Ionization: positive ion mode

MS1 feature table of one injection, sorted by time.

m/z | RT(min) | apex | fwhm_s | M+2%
269.088 | 14.80 | 1.5e1 | 5 | -
449.243 | 14.81 | 4.4e1 | 3 | -
284.907 | 14.81 | 2.7e1 | 4 | -
509.244 | 14.81 | 1.7e1 | 4 | -
607.563 | 14.81 | 1.5e1 | 7 | -
504.435 | 14.81 | 1.4e1 | 6 | -
562.492 | 14.82 | 1.7e1 | 3 | -
101.011 | 14.82 | 1.7e1 | 3 | -
312.251 | 14.82 | 1.7e1 | 6 | -
623.579 | 14.82 | 1.3e1 | 5 | -
142.989 | 14.82 | 2.7e1 | 4 | -
534.458 | 14.82 | 2.5e1 | 7 | -
482.444 | 14.82 | 2.1e1 | 8 | -
636.580 | 14.82 | 2.0e1 | 5 | -
546.461 | 14.83 | 2.0e1 | 5 | -
602.520 | 14.83 | 1.7e1 | 6 | -
492.437 | 14.83 | 1.6e1 | 4 | -
660.592 | 14.83 | 1.4e1 | 8 | -
245.873 | 14.84 | 2.6e1 | 7 | -
223.986 | 14.85 | 3.4e1 | 5 | -
468.427 | 14.85 | 1.7e1 | 6 | -
454.413 | 14.85 | 1.6e1 | 4 | -
639.074 | 14.85 | 1.6e1 | 5 | -
352.169 | 14.86 | 4.1e1 | 5 | -
536.473 | 14.86 | 3.4e1 | 4 | -
578.524 | 14.86 | 2.9e1 | 6 | -
620.572 | 14.86 | 2.8e1 | 14 | -
646.573 | 14.86 | 2.2e1 | 7 | -
596.557 | 14.86 | 1.7e1 | 3 | -
101.509 | 14.86 | 1.5e1 | 6 | -
526.494 | 14.87 | 2.0e1 | 6 | -
572.496 | 14.87 | 1.7e1 | 4 | -
644.553 | 14.87 | 1.7e1 | 6 | -
609.165 | 14.87 | 1.4e1 | 3 | -
449.240 | 14.88 | 4.2e1 | 9 | -
506.431 | 14.88 | 3.0e1 | 2 | -
496.467 | 14.88 | 2.5e1 | 5 | -
576.502 | 14.88 | 2.4e1 | 9 | -
518.449 | 14.88 | 2.1e1 | 4 | -
284.900 | 14.89 | 4.0e1 | 8 | -
600.375 | 14.89 | 2.7e1 | 5 | -
510.472 | 14.89 | 2.5e1 | 4 | -
480.420 | 14.89 | 2.3e1 | 6 | -
590.519 | 14.89 | 2.3e1 | 7 | -
674.606 | 14.89 | 1.8e1 | 5 | -
511.466 | 14.89 | 1.6e1 | 3 | -
647.597 | 14.89 | 1.5e1 | 4 | -
682.104 | 14.89 | 1.4e1 | 6 | -
113.021 | 14.90 | 4.7e1 | 11 | -
538.495 | 14.90 | 2.4e1 | 5 | -
313.890 | 14.90 | 1.9e1 | 5 | -
642.430 | 14.91 | 1.6e1 | 4 | -
969.477 | 14.91 | 1.4e1 | 6 | -
467.244 | 14.92 | 5.8e1 | 7 | -
302.966 | 14.92 | 5.7e1 | 6 | -
566.530 | 14.92 | 3.1e1 | 11 | -
599.369 | 14.92 | 2.2e1 | 5 | -
638.602 | 14.92 | 1.8e1 | 3 | -
484.457 | 14.92 | 1.6e1 | 6 | -
186.980 | 14.93 | 5.1e1 | 7 | -
158.984 | 14.93 | 1.4e1 | 3 | -
417.217 | 14.93 | 1.3e1 | 4 | -
564.516 | 14.93 | 3.5e1 | 6 | -
606.563 | 14.93 | 2.3e1 | 3 | -
636.602 | 14.93 | 2.1e1 | 4 | -
580.169 | 14.93 | 2.1e1 | 7 | -
494.442 | 14.94 | 2.9e1 | 17 | -
582.546 | 14.94 | 2.8e1 | 7 | -
560.483 | 14.94 | 2.6e1 | 6 | -
532.448 | 14.94 | 2.0e1 | 10 | -
528.499 | 14.94 | 2.0e1 | 4 | -
483.245 | 14.94 | 1.4e1 | 4 | -
520.463 | 14.95 | 3.0e1 | 4 | -
546.458 | 14.95 | 2.6e1 | 3 | -
624.597 | 14.95 | 2.6e1 | 3 | -
146.985 | 14.95 | 1.6e1 | 5 | -
100.964 | 14.95 | 1.4e1 | 10 | -
223.989 | 14.96 | 3.1e1 | 6 | -
648.596 | 14.96 | 2.3e1 | 3 | -
618.548 | 14.96 | 2.2e1 | 6 | -
672.597 | 14.96 | 1.8e1 | 7 | -
537.479 | 14.96 | 1.4e1 | 4 | -
647.381 | 14.97 | 2.3e1 | 7 | -
516.426 | 14.97 | 1.5e1 | 3 | -
632.571 | 14.98 | 2.4e1 | 11 | -
470.432 | 14.98 | 1.7e1 | 3 | -
548.477 | 14.98 | 3.3e1 | 5 | -
656.560 | 14.98 | 1.6e1 | 6 | -
435.076 | 14.98 | 1.4e1 | 2 | -
550.492 | 14.99 | 3.4e1 | 4 | -
634.585 | 14.99 | 2.7e1 | 10 | -
498.466 | 14.99 | 2.1e1 | 9 | -
304.964 | 14.99 | 2.0e1 | 4 | -
158.966 | 14.99 | 2.0e1 | 8 | -
607.569 | 14.99 | 1.6e1 | 4 | -
468.254 | 14.99 | 1.4e1 | 7 | -
647.581 | 14.99 | 1.3e1 | 5 | -
604.539 | 15.00 | 2.5e1 | 4 | -
636.598 | 15.00 | 2.5e1 | 4 | -
265.254 | 15.00 | 2.2e1 | 4 | -
